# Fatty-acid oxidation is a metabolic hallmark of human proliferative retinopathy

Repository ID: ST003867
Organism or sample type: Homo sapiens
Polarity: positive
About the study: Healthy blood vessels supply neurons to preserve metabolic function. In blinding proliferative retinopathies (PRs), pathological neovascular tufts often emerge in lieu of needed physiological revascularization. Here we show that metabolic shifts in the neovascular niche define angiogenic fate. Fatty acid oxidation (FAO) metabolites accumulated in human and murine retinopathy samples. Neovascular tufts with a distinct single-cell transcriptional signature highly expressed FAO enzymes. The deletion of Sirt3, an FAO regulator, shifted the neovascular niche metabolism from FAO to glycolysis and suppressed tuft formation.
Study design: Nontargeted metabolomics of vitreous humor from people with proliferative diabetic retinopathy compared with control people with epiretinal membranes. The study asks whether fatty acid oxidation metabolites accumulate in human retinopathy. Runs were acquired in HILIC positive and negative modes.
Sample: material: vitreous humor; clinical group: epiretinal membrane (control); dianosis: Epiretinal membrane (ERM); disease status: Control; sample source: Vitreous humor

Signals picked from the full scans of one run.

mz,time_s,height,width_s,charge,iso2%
315.180,119,2.7e5,5,-,-
331.248,119,2.1e5,5,-,-
313.237,119,2.0e5,4,-,-
324.202,119,1.9e5,3,-,-
353.230,119,1.9e5,3,-,-
355.296,119,1.8e5,2,-,-
289.165,119,1.7e5,3,-,-
266.173,119,1.2e5,3,-,-
417.332,119,1.0e5,4,-,-
336.202,120,1.0e6,6,-,-
329.157,120,6.5e5,3,-,-
284.295,120,6.5e5,3,1,-
279.019,120,6.1e5,3,-,-
282.279,120,2.4e5,3,-,-
233.211,120,1.9e5,2,-,-
361.331,120,1.6e5,3,-,-
421.304,120,1.5e5,3,-,-
378.358,120,9.8e4,3,-,-
360.238,120,8.3e4,2,-,-
327.264,120,5.4e5,4,1,-
292.176,120,3.1e5,7,-,-
347.316,120,2.4e5,3,-,-
352.233,120,2.2e5,4,-,-
364.342,120,1.9e5,3,-,-
390.313,120,1.9e5,3,-,-
262.180,120,1.1e5,3,-,-
418.243,120,1.1e5,4,-,-
226.116,120,8.8e4,3,-,-
200.972,120,7.8e4,8,-,-
376.319,121,5.6e5,3,-,-
395.363,121,4.6e5,3,-,-
229.120,121,4.3e5,3,-,-
341.157,121,3.3e5,5,-,-
82.065,121,2.9e5,3,-,-
364.233,121,2.8e5,4,-,-
333.300,121,2.4e5,4,-,-
236.222,121,2.0e5,3,-,-
97.101,121,8.8e5,5,-,-
149.060,121,7.7e5,4,-,-
80.049,121,7.6e5,3,-,-
212.201,121,5.5e5,4,-,-
118.086,121,5.3e5,4,-,-
101.096,121,4.1e5,4,-,-
208.191,121,2.8e5,3,-,-
353.157,121,2.7e5,3,-,-
337.205,121,1.9e5,3,-,-
350.327,121,1.6e5,3,-,-
306.191,121,9.6e4,3,-,-
352.321,122,1.3e6,5,1,-
256.264,122,8.0e5,3,1,-
228.232,122,7.0e5,5,-,-
348.202,122,6.1e5,3,-,-
319.284,122,5.7e5,2,-,-
331.175,122,3.0e5,4,-,-
287.110,122,2.6e5,2,-,-
399.200,122,2.2e5,3,-,-
218.139,122,1.2e5,3,-,-
255.123,122,8.4e5,4,-,-
188.128,122,6.9e5,3,-,-
448.233,122,6.5e5,4,1,-
142.123,122,5.4e5,4,-,-
152.107,122,3.6e5,3,-,-
271.154,122,3.5e5,7,-,-
227.091,122,3.4e5,4,-,-
304.176,123,1.1e6,3,-,-
171.102,123,8.5e5,4,-,-
223.133,123,8.2e5,4,-,-
155.070,123,6.6e5,4,-,-
131.070,123,6.2e5,4,-,-
177.127,123,6.2e5,4,-,-
207.138,123,6.2e5,4,-,-
251.128,123,6.1e5,4,-,-
185.081,123,5.6e5,4,-,-
306.155,123,5.5e5,4,-,-
167.070,123,5.3e5,4,-,-
243.123,123,4.4e5,9,-,-
199.096,123,4.4e5,4,-,-
205.122,123,4.3e5,4,-,-
297.133,123,4.1e5,3,-,-
291.253,123,4.0e5,3,-,-
93.070,123,4.0e5,4,-,-
326.305,123,3.8e5,3,-,-
153.055,123,3.7e5,4,-,-
83.049,123,3.7e5,4,-,-
187.096,123,3.7e5,4,-,-
219.138,123,3.6e5,4,-,-
218.118,123,3.6e5,3,-,-
297.170,123,3.5e5,3,-,-
313.165,123,3.4e5,6,-,-
295.191,123,3.0e5,3,-,-
339.180,123,3.0e5,4,-,-
237.112,123,2.9e5,4,-,-
319.300,123,2.9e5,5,-,-
364.197,123,2.8e5,3,-,-
143.070,123,2.7e5,15,-,-
285.170,123,2.7e5,4,-,-
285.133,123,2.5e5,4,-,-
293.211,123,2.5e5,4,-,-
406.244,123,2.4e5,2,-,-
325.165,123,2.3e5,3,-,-
85.028,123,2.3e5,6,-,-
366.300,123,2.2e5,3,-,-
367.212,123,2.0e5,3,-,-
197.081,123,1.9e5,4,-,-
271.118,123,1.9e5,5,-,-
357.191,123,1.9e5,3,-,-
353.196,123,1.9e5,2,-,-
397.222,123,1.9e5,2,-,-
266.211,123,1.9e5,2,-,-
277.180,123,1.8e5,3,-,-
147.080,123,1.8e5,4,-,-
355.175,123,1.7e5,5,-,-
264.144,123,1.7e5,3,-,-
203.091,123,1.6e5,5,-,-
259.118,123,1.6e5,8,-,-
209.081,123,1.6e5,4,-,-
327.217,123,1.5e5,3,-,-
71.049,123,1.5e5,3,-,-
163.133,123,1.3e6,3,-,-
125.060,123,1.2e6,4,-,-
298.274,123,1.2e6,3,-,-
280.264,123,1.1e6,2,-,-
482.405,123,1.1e6,3,1,-
101.060,123,1.1e6,4,-,-
253.162,123,1.1e6,3,-,-
127.075,123,1.1e6,4,-,-
254.211,123,1.0e6,3,-,-
165.102,123,1.0e6,2,-,-
267.159,123,9.7e5,3,1,34
193.122,123,9.6e5,3,1,-
151.112,123,8.8e5,4,-,-
172.170,123,8.4e5,3,-,-
209.117,123,8.3e5,4,-,-
135.117,123,8.1e5,3,-,-
181.122,123,8.0e5,4,-,-
195.102,123,8.0e5,3,-,-
133.101,123,7.9e5,3,-,-
197.117,123,7.8e5,4,-,-
438.379,123,7.7e5,3,-,-
151.075,123,7.6e5,4,-,-
283.154,123,7.5e5,3,-,-
233.190,123,6.7e5,3,-,-
81.070,123,6.6e5,4,-,-
163.112,123,6.5e5,3,-,-
235.190,123,6.4e5,2,-,-
251.164,123,6.1e5,4,-,-
415.317,123,6.1e5,3,-,-
149.096,123,5.9e5,4,-,-
147.117,123,5.9e5,3,-,-
213.112,123,5.9e5,4,-,-
251.146,123,5.8e5,3,-,-
269.138,123,5.8e5,4,-,-
287.149,123,5.7e5,4,-,-
496.421,123,5.7e5,2,-,-
363.216,123,5.6e5,2,-,-
426.358,123,5.6e5,3,-,-
149.133,123,5.5e5,3,-,-
183.138,123,5.5e5,3,-,-
227.164,123,5.4e5,3,-,-
155.047,123,5.3e5,2,-,-
240.196,123,5.2e5,3,-,-
253.143,123,5.2e5,4,-,-
185.117,123,5.1e5,4,-,-
241.143,123,5.0e5,4,-,-
265.144,123,4.9e5,3,-,-
210.185,123,4.9e5,3,-,-
437.374,123,4.8e5,2,-,-
111.044,123,4.8e5,4,-,-
259.202,123,4.8e5,3,-,-
129.091,123,4.7e5,4,-,-
179.143,123,4.7e5,3,-,-
237.149,123,4.7e5,5,-,-
258.206,123,4.6e5,2,-,-
159.117,123,4.6e5,3,-,-
151.148,123,4.5e5,3,-,-
165.127,123,4.4e5,3,-,-
242.175,123,4.3e5,3,-,-
268.227,123,4.3e5,2,-,-
343.259,123,4.2e5,2,-,-
235.133,123,4.2e5,3,-,-
424.363,123,4.2e5,3,-,-
161.132,123,4.1e5,3,-,-
199.046,123,4.1e5,5,-,-
272.222,123,4.0e5,3,-,-
217.159,123,4.0e5,3,-,-
249.149,123,3.8e5,3,-,-
471.379,123,3.8e5,2,-,-
191.107,123,3.7e5,4,-,-
299.149,123,3.7e5,4,-,-
296.259,123,3.7e5,2,-,-
452.395,123,3.7e5,3,-,-
177.091,123,3.6e5,3,-,-
301.089,123,3.6e5,3,-,-
137.060,123,3.6e5,4,-,-
245.138,123,3.6e5,4,-,-
197.154,123,3.5e5,3,-,-
83.085,123,3.5e5,3,-,-
233.154,123,3.4e5,3,-,-
350.305,123,3.4e5,3,-,-
180.175,123,3.3e5,2,-,-
239.200,123,3.3e5,3,-,-
323.185,123,3.2e5,3,-,-
283.079,123,3.2e5,3,-,-
300.290,123,3.2e5,2,-,-
201.112,123,3.1e5,14,-,-
217.162,123,3.1e5,2,-,-
343.188,123,3.1e5,2,-,-
295.154,123,3.1e5,3,-,-
105.070,123,3.1e5,4,-,-
370.332,123,3.0e5,2,-,-
394.353,123,3.0e5,3,-,-
203.179,123,3.0e5,3,-,-
281.175,123,2.9e5,3,-,-
350.217,123,2.9e5,3,-,-
113.096,123,2.9e5,4,-,-
413.301,123,2.9e5,2,-,-
320.170,123,2.9e5,3,-,-
269.175,123,2.8e5,7,-,-
222.053,123,2.7e5,3,-,-
255.178,123,2.7e5,2,-,-
95.049,123,2.7e5,4,-,-
207.102,123,2.7e5,4,-,-
311.149,123,2.6e5,3,-,-
309.170,123,2.6e5,3,-,-
221.190,123,2.5e5,3,-,-
189.127,123,2.5e5,4,-,-
431.207,123,2.5e5,2,-,-
267.123,123,2.5e5,3,-,-
293.175,123,2.5e5,4,-,-
458.348,123,2.4e5,2,-,-
377.326,123,2.4e5,2,-,-
165.164,123,2.3e5,4,-,-
184.170,123,2.3e5,3,-,-
309.206,123,2.3e5,3,-,-
294.243,123,2.3e5,2,-,-
263.164,123,2.2e5,3,-,-
216.159,123,2.2e5,5,-,-
408.368,123,2.1e5,3,-,-
380.337,123,2.1e5,3,-,-
291.195,123,2.1e5,3,-,-
245.175,123,2.1e5,2,-,-
210.149,123,2.0e5,3,-,-
307.191,123,2.0e5,4,-,-
369.264,123,1.9e5,3,-,-
253.107,123,1.9e5,5,-,-
203.143,123,1.8e5,4,-,-
343.175,123,1.7e5,4,-,-
355.212,123,1.6e5,4,-,-
291.159,123,1.6e5,3,-,-
263.237,123,1.6e5,3,-,-
258.170,123,1.5e5,4,-,-
217.122,123,1.5e5,7,-,-
133.086,123,1.5e5,8,-,-
351.217,123,1.4e5,3,-,-
315.144,123,1.4e5,7,-,-
337.201,123,1.4e5,3,-,-
201.164,123,1.4e5,3,-,-
362.217,123,1.3e5,6,-,-
317.160,123,1.3e5,5,-,-
214.180,124,1.3e6,3,-,-
526.432,124,1.2e6,3,1,-
198.053,124,1.2e6,3,-,-
570.458,124,1.0e6,3,1,-
198.149,124,9.0e5,3,-,-
200.164,124,8.1e5,3,-,-
540.447,124,7.2e5,3,1,-
99.080,124,7.0e5,9,-,-
210.060,124,6.5e5,2,-,-
584.473,124,6.4e5,3,-,-
144.138,124,6.4e5,2,-,-
468.390,124,5.8e5,2,-,-
388.049,124,5.7e5,2,-,-
199.181,124,5.6e5,5,-,-
512.416,124,5.4e5,3,-,-
229.180,124,5.1e5,3,-,-
614.484,124,5.0e5,3,1,-
328.321,124,4.7e5,2,-,-
230.175,124,4.5e5,3,-,-
143.107,124,4.4e5,4,-,-
227.212,124,4.3e5,3,-,-
628.500,124,3.9e5,3,-,-
218.154,124,3.8e5,2,-,-
89.060,124,3.6e5,5,-,-
85.065,124,3.4e5,4,-,-
556.442,124,3.3e5,3,-,-
161.096,124,3.3e5,5,-,-
76.039,124,3.2e5,5,-,-
186.149,124,2.9e5,3,-,-
557.110,124,2.8e5,2,-,-
196.170,124,2.4e5,15,-,-
157.122,124,2.3e5,3,-,-
394.223,124,2.2e5,2,-,-
216.196,124,2.1e5,2,-,-
387.274,124,2.1e5,2,-,-
426.034,124,1.9e5,4,-,-
231.123,124,1.7e5,4,-,-
87.044,124,1.4e5,6,-,-
231.138,124,1.3e5,6,-,-
177.039,124,2.1e5,5,-,-
184.133,124,2.0e5,3,-,-
119.069,124,2.0e5,4,-,-
146.045,124,1.8e5,3,-,-
672.526,124,1.6e5,3,-,-
73.065,125,5.3e5,13,-,-
550.629,125,3.6e5,4,1,-
288.038,125,2.8e5,5,-,-
658.510,125,2.2e5,3,-,-
72.081,125,2.1e5,6,-,-
600.468,125,1.5e5,3,-,-
210.061,125,9.1e5,4,-,-
207.159,125,6.4e5,9,1,-
230.140,125,4.7e5,6,-,-
262.180,125,2.9e5,5,-,-
130.159,125,2.7e5,7,-,-
283.175,125,2.7e5,12,-,-
242.087,125,2.1e5,4,-,-
131.107,125,1.8e5,10,-,-
344.228,125,1.3e5,9,-,-
218.110,125,1.1e5,31,-,-
366.016,125,1.0e5,4,-,-
348.005,125,8.4e4,4,-,-
443.993,125,8.4e4,4,-,-
522.598,125,8.3e4,3,-,-
224.077,126,1.3e5,6,-,-
216.096,126,9.6e4,4,-,-
235.119,126,9.4e4,6,-,-
137.107,126,7.2e4,14,-,-
80.948,126,3.8e5,7,-,-
104.107,126,2.3e5,6,-,-
82.945,126,1.0e5,6,-,-
215.089,127,1.2e5,5,-,-
246.908,127,8.2e4,6,-,-
417.218,127,6.9e4,3,-,-
446.054,128,1.6e5,6,-,-
448.051,128,1.0e5,6,-,-
332.331,128,9.9e4,4,-,-
142.004,128,7.4e4,5,-,-
227.884,128,6.9e4,6,-,-
460.269,128,4.0e5,9,1,-
177.044,128,1.2e5,6,-,-
637.306,128,1.1e5,3,-,-
285.047,128,7.0e4,7,-,-
338.050,129,3.1e5,8,-,-
340.047,129,2.3e5,8,-,-
444.057,129,1.4e5,6,-,-
336.053,129,1.3e5,7,-,-
179.041,129,1.1e5,6,-,-
164.084,129,9.4e4,12,-,-
229.881,129,9.1e4,8,-,-
391.054,129,7.2e4,6,-,-
74.096,129,1.3e6,22,-,-
342.044,129,1.0e5,7,-,-
294.906,129,8.2e4,8,-,-
347.954,131,1.9e5,9,-,-
307.097,131,1.8e5,9,1,-
123.092,132,7.4e5,230,-,-
394.098,135,7.0e4,12,-,-
369.352,137,1.7e5,15,-,-
264.144,140,2.5e5,9,1,-
247.118,140,1.2e5,10,-,-
214.084,140,8.4e4,12,-,-
172.115,140,9.0e4,35,-,-
113.071,141,2.4e5,3,-,-
71.060,141,8.6e4,11,-,-
292.139,141,8.6e4,12,-,-
81.045,143,5.3e5,2,-,-
99.055,143,2.4e5,2,-,-
453.168,143,1.4e5,21,-,-
531.408,143,9.8e4,99,-,-
139.075,144,1.4e5,2,-,-
338.342,144,9.2e5,5,1,-
111.020,144,1.9e5,8,-,-
113.071,145,3.4e5,5,-,-
163.098,145,2.0e5,4,-,-
126.066,145,1.8e5,2,-,-
399.251,145,9.1e4,10,-,-
168.077,145,8.8e4,12,-,-
112.018,145,8.1e4,9,-,-
158.154,145,8.7e5,7,1,-
110.071,146,7.2e5,5,-,-
200.201,146,2.7e5,3,-,-
122.071,146,2.5e5,5,-,-
112.087,146,2.4e5,4,-,-
76.039,146,2.3e5,4,-,-
101.071,146,2.0e5,7,-,-
126.102,146,1.9e5,3,-,-
97.076,146,1.9e5,4,-,-
151.098,146,1.8e5,4,-,-
149.082,146,1.7e5,3,-,-
101.035,146,1.4e5,4,-,-
119.037,146,1.3e5,4,-,-
124.089,146,1.2e5,7,-,-
153.113,146,1.1e5,2,-,-
136.087,146,1.0e5,3,-,-
98.071,146,9.1e4,3,-,-
165.114,146,8.1e4,6,-,-
231.122,146,8.1e4,2,-,-
394.353,146,8.0e4,3,-,-
78.011,146,6.8e4,3,-,-
109.101,146,1.1e6,3,1,-
